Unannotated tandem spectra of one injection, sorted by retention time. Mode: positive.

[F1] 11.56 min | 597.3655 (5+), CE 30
742.4507 7
742.2010 9
369.1551 9
325.1289 15
281.1026 25
265.1648 7
243.1518 10
238.0797 12
237.0763 100
221.1389 28

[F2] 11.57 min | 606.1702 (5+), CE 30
753.2073 9
602.9672 8
602.7650 9
369.1551 14
325.1288 19
281.1024 32
243.1520 10
238.0795 12
237.0762 100
221.1387 28

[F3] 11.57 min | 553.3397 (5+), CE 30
518.1750 58
430.1224 77
386.0960 52
325.1291 48
281.1026 57
238.0798 30
237.0763 100
221.1389 49
199.1254 30
193.0499 99

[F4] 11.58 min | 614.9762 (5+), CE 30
611.7705 11
611.5717 15
369.1551 19
325.1289 29
281.1025 42
265.1651 12
243.1519 14
238.0794 13
237.0763 100
221.1389 39

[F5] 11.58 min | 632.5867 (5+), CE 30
629.3820 9
629.1819 22
628.9806 10
369.1553 16
325.1291 22
281.1026 35
243.1517 11
238.0797 12
237.0763 100
221.1390 30

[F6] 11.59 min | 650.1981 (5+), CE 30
650.1986 8
647.1926 10
646.9935 15
646.7930 19
369.1555 17
325.1289 31
281.1026 45
243.1520 11
238.0797 10
237.0762 100

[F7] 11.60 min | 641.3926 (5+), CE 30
641.3893 13
638.1863 13
637.9839 18
369.1555 19
325.1291 28
281.1027 42
243.1519 11
238.0797 16
237.0763 100
221.1389 34

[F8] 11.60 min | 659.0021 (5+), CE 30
659.0015 13
655.7965 15
655.5983 20
655.4000 9
369.1552 16
325.1291 26
281.1026 40
243.1519 10
238.0797 13
237.0763 100

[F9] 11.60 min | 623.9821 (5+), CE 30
620.5753 12
620.3759 12
369.1550 19
325.1286 32
281.1024 45
265.1649 11
243.1517 18
238.0794 13
237.0762 100
221.1387 45

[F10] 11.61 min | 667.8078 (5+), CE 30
667.8056 13
664.6010 14
664.4019 25
369.1553 20
325.1291 29
281.1027 43
265.1653 11
243.1519 14
238.0797 13
237.0763 100

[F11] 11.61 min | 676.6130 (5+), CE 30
676.6137 13
673.4074 13
673.2117 19
369.1555 15
325.1289 27
281.1025 42
265.1654 9
243.1517 12
238.0797 12
237.0763 100

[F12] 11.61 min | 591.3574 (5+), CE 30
413.1819 12
369.1555 24
325.1291 39
283.1753 11
281.1026 52
265.1650 14
243.1517 20
238.0798 15
237.0763 100
221.1390 53

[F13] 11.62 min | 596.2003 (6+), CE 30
579.2081 24
561.1979 31
473.1451 9
430.1221 9
429.1187 100
386.0959 5
385.0924 63
369.1552 8
325.1286 9
281.1024 15

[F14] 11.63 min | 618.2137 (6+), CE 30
413.1817 21
369.1553 48
353.2173 14
327.2017 16
325.1288 75
309.1915 16
283.1749 22
282.1057 14
281.1024 100
265.1649 29

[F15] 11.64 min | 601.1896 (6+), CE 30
601.1904 100
413.1821 3
369.1554 4
325.1290 7
309.1917 1
283.1748 2
282.1066 1
281.1026 11
265.1645 3
251.6650 1

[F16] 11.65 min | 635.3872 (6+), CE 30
635.3901 29
413.1815 21
369.1554 43
353.2172 14
325.1291 72
309.1913 16
283.1754 21
282.1060 17
281.1026 100
265.1653 29

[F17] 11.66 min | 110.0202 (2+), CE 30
198.0036 11
125.5852 11
115.7080 12
97.4250 53
88.7398 10
72.0619 12
67.8185 100
60.8444 12
55.8357 12
52.3606 10

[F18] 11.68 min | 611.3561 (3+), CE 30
325.1291 16
281.1026 23
237.0764 24
221.1389 29
199.1256 19
193.0499 31
177.1124 56
149.0237 28
146.0940 14
133.0861 100

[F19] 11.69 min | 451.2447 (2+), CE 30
593.3685 20
575.3591 14
431.3162 16
271.2061 19
253.1956 27
129.0547 43
110.0363 17
89.0598 23
85.0287 100
71.0497 43

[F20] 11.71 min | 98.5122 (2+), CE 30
131.9746 21
113.9637 45
98.5123 18
90.9479 16
87.0042 45
81.0702 100
79.0547 24
72.9376 51
57.9355 44
55.0550 21

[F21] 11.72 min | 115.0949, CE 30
97.4248 50
68.8309 100
63.0271 30

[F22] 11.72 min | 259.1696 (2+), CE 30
162.1133 30
144.5670 42
121.1014 28
97.4241 90
95.0856 30
88.0396 50
85.0286 100
71.0862 41
69.0706 34
57.0706 59

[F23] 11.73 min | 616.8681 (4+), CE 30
369.1555 27
325.1286 50
281.1023 67
237.0762 72
221.1388 45
199.1255 29
198.0889 18
193.0498 92
177.1123 100
176.0758 31

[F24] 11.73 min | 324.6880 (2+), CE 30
235.6676 17
105.0699 14
101.0598 21
95.0855 16
93.0699 14
87.0442 21
85.0286 100
81.0702 17
67.0549 20
60.0814 26

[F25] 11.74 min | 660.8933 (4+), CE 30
369.1555 33
325.1289 52
281.1025 79
265.1653 18
243.1518 19
237.0762 76
221.1390 73
199.1255 44
198.0888 21
193.0498 100

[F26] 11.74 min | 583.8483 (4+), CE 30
413.1801 17
369.1548 24
325.1286 46
281.1024 65
237.0761 49
221.1387 49
199.1254 28
193.0497 77
177.1122 100
176.0756 33

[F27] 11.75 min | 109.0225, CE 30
101.3205 71
82.5553 78
78.2196 66
70.0082 100
60.9900 66
56.4468 73
54.8442 77
54.3600 74

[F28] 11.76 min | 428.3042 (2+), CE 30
415.2558 17
385.0930 18
193.0500 31
177.1129 20
149.0240 16
133.0860 62
117.0911 56
110.0365 30
89.0599 100
87.0442 22

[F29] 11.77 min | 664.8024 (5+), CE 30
413.1813 19
369.1550 40
325.1293 63
307.1185 15
283.1752 15
281.1026 100
265.1654 21
243.1522 29
237.0764 78
229.6520 16

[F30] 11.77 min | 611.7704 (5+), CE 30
413.1829 25
369.1552 42
325.1291 73
283.1752 22
281.1026 100
265.1648 30
243.1517 36
237.0764 69
221.1389 100
220.1021 21

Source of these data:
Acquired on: Thermo Scientific Q Exactive Plus
